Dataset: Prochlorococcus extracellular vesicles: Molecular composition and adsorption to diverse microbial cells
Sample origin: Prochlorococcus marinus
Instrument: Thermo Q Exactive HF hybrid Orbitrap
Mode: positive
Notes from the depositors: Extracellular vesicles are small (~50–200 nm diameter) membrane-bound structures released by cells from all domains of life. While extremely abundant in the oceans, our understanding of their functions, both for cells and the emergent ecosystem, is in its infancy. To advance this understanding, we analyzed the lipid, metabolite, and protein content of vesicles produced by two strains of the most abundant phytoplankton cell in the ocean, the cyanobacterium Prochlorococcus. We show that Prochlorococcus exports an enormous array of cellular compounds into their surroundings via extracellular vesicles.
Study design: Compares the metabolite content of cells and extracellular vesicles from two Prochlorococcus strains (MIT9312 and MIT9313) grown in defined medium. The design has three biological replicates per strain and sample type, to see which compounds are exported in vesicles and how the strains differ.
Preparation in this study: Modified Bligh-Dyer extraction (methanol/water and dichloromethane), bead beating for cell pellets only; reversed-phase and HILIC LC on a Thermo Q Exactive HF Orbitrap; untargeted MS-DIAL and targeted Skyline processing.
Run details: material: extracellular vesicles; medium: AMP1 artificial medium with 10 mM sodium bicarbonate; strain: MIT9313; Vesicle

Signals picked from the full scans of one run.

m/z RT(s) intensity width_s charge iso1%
100.113 102 5.4e5 486 1 8
416.228 110 7.0e5 6 1 23
413.266 113 5.7e5 7 1 25
391.284 114 7.6e5 7 1 26
718.547 116 8.7e5 7 1 42
393.286 117 1.1e6 6 1 23
243.183 122 2.8e6 7 2 28
316.212 122 1.0e6 9 1 18
113.060 126 7.0e5 6 - -
128.954 129 6.0e6 33 1 1
171.149 133 7.9e5 9 1 9
274.165 138 1.4e6 8 1 12
221.170 141 1.1e6 9 2 29
432.281 142 8.9e5 7 1 21
388.254 145 1.6e6 7 1 20
302.196 146 5.8e6 9 1 16
327.201 146 7.3e5 6 1 16
344.228 147 3.8e6 6 1 16
349.183 147 7.8e5 6 1 17
192.160 149 4.4e6 7 1 10
283.175 149 2.3e6 6 1 12
300.202 149 4.1e6 6 1 13
242.284 150 1.5e6 152 1 17
305.157 150 1.5e6 8 1 14
256.175 152 3.0e6 5 1 12
174.149 152 1.8e6 8 1 9
239.149 153 8.4e6 5 1 11
261.131 153 3.8e6 6 1 10
277.105 153 9.7e5 6 1 11
114.092 155 1.6e6 11 1 7
181.026 156 4.2e6 6 1 6
222.053 156 3.1e6 5 1 8
198.053 156 2.1e6 5 1 5
321.132 156 9.2e5 7 1 13
195.123 157 1.8e7 5 1 9
217.105 157 7.6e6 5 1 8
212.149 157 2.3e6 4 1 8
233.079 157 9.2e5 5 - -
130.086 157 6.6e5 26 1 6
206.139 158 3.0e6 4 1 10
253.191 158 2.2e6 5 1 15
244.264 158 1.3e6 5 1 14
239.139 158 8.2e5 5 1 15
202.180 159 1.1e7 6 1 11
132.102 160 1.4e7 6 1 6
173.079 160 2.7e6 11 1 6
151.097 160 2.1e6 11 1 6
168.123 160 7.1e5 10 1 7
141.113 161 6.9e7 308 1 0
142.117 161 4.6e6 308 - -
283.166 161 7.3e5 7 2 27
225.207 161 6.9e5 238 1 14
83.061 167 5.3e6 179 1 5
239.175 177 1.8e6 36 - -
250.988 229 3.3e6 409 - -
292.014 231 6.8e5 412 - -
150.112 258 9.7e5 6 1 6
243.207 259 1.7e6 8 1 14
244.263 259 1.3e6 9 1 16
142.111 305 1.1e6 308 - -
383.153 308 7.5e5 25 - -
391.094 308 7.5e5 201 - -
134.118 363 9.9e5 15 - -
144.982 371 6.4e5 456 - -
168.069 382 6.7e5 199 1 10
234.077 404 1.6e6 494 - -
199.181 404 6.3e5 23 1 11
132.102 406 4.4e6 342 - -
118.123 413 9.2e5 16 1 7
130.123 433 1.1e6 144 - -
391.094 433 6.9e5 157 1 10
312.041 434 9.1e5 337 - -
85.077 436 8.8e5 210 1 4
103.087 436 6.9e5 6 - -
119.082 436 5.5e5 6 - -
127.073 442 2.3e6 12 1 4
95.061 442 1.2e6 228 - -
225.207 443 8.2e5 194 - -
172.116 443 5.6e5 257 - -
194.118 451 2.2e6 318 - -
153.077 453 7.1e5 41 - -
104.071 460 2.6e6 320 - -
171.113 465 6.3e6 400 - -
112.087 467 2.9e6 192 - -
133.099 468 7.1e5 23 - -
141.113 469 8.1e7 198 1 7
164.067 470 4.7e6 87 1 10
139.018 471 7.5e5 71 1 5
123.041 473 1.6e6 84 1 13
118.086 475 1.2e7 253 1 6
142.111 480 1.3e6 196 - -
222.112 485 3.7e6 183 - -
214.090 513 1.7e6 107 1 10
94.046 519 5.4e5 121 - -
158.154 521 5.5e5 26 1 10
212.095 522 2.7e7 101 - -
122.081 526 4.8e6 11 1 4
213.098 526 2.1e6 100 - -
182.140 530 9.7e5 138 - -
178.123 576 4.8e6 18 1 12
112.087 594 5.8e5 14 - -
555.055 600 8.6e5 56 - -
875.072 600 5.5e5 44 - -
242.223 602 5.9e5 12 1 15
444.056 611 3.0e6 85 - -
448.051 611 2.2e6 85 - -
336.053 613 2.5e6 95 - -
177.043 614 1.6e6 90 - -
283.050 614 9.2e5 83 - -
551.061 615 1.1e6 56 - -
497.060 616 1.9e6 73 - -
553.059 616 1.6e6 59 - -
710.071 616 1.1e6 68 - -
607.060 616 8.3e5 62 1 36
550.063 616 7.3e5 63 - -
393.050 617 1.4e6 85 - -
503.051 617 9.4e5 71 - -
658.066 617 7.8e5 74 - -
662.060 617 6.5e5 68 - -
446.053 618 3.5e6 84 - -
707.076 618 2.5e6 85 1 8
716.061 618 1.7e6 71 - -
287.044 618 9.2e5 82 - -
495.063 618 6.9e5 72 - -
713.066 619 2.5e7 86 1 11
338.050 619 5.0e6 94 - -
340.047 619 3.9e6 94 - -
391.053 619 1.5e6 85 - -
605.063 619 7.8e5 67 1 56
395.047 619 7.5e5 85 - -
874.073 619 6.7e5 46 - -
711.070 620 2.1e7 86 1 11
717.060 620 1.2e7 85 1 7
499.057 620 2.6e6 72 - -
501.054 620 1.9e6 68 - -
552.060 620 1.8e6 59 - -
342.044 620 1.7e6 93 - -
179.040 620 1.6e6 93 - -
285.047 620 1.5e6 83 - -
450.048 620 9.1e5 83 - -
872.076 620 6.0e5 51 - -
556.054 620 5.9e5 62 1 36
181.037 620 5.5e5 88 - -
709.073 621 1.1e7 85 - -
721.055 621 1.6e6 85 - -
554.057 621 1.6e6 59 - -
442.059 621 1.2e6 85 - -
660.064 621 8.3e5 72 - -
389.056 621 6.3e5 84 - -
873.075 621 6.2e5 51 - -
194.010 624 3.2e6 63 1 10
198.004 624 6.4e5 57 - -
198.010 625 3.4e6 53 1 6
182.033 627 5.2e6 15 1 9
148.106 631 2.2e6 27 1 10
222.112 632 2.5e6 766 1 14
142.117 632 2.3e6 352 1 3
141.113 635 3.4e7 433 - -
171.113 636 4.0e6 57 1 9
132.102 636 2.0e6 764 - -
87.092 640 2.4e6 4 - -
111.092 640 2.0e6 4 - -
126.103 640 9.8e5 4 - -
103.087 640 9.7e5 4 - -
114.103 640 7.5e5 4 - -
113.108 640 5.7e5 4 - -
104.071 643 2.1e6 75 - -
151.035 649 1.1e6 160 - -
192.062 649 1.0e6 163 1 11
123.040 655 8.9e6 164 1 4
181.031 655 1.6e6 151 - -
100.113 656 1.3e6 25 - -
93.074 664 2.1e6 9 1 3
178.123 710 1.2e6 149 1 12
87.092 711 1.4e6 3 - -
119.082 714 6.1e5 4 - -
114.559 717 6.1e5 769 - -
124.041 725 1.1e6 162 - -
180.044 745 2.8e6 162 - -
125.038 768 1.3e6 161 - -
157.170 771 1.6e6 37 1 10
199.041 772 1.0e6 151 - -
197.008 772 1.1e6 149 - -
139.018 774 4.1e6 160 - -
87.092 776 6.8e6 3 - -
103.087 776 2.1e6 3 - -
126.103 776 1.8e6 3 - -
114.103 776 1.2e6 3 - -
198.010 776 9.4e5 3 - -
127.087 776 9.3e5 4 - -
184.030 776 9.2e5 4 - -
117.066 776 9.0e5 3 - -
130.098 776 8.9e5 3 - -
115.087 776 6.6e5 3 - -
89.072 776 6.0e5 4 - -
111.092 777 2.4e6 3 - -
113.108 777 7.0e5 3 - -
109.076 777 6.5e5 4 - -
95.061 777 5.6e5 198 - -
129.102 777 5.4e5 3 - -
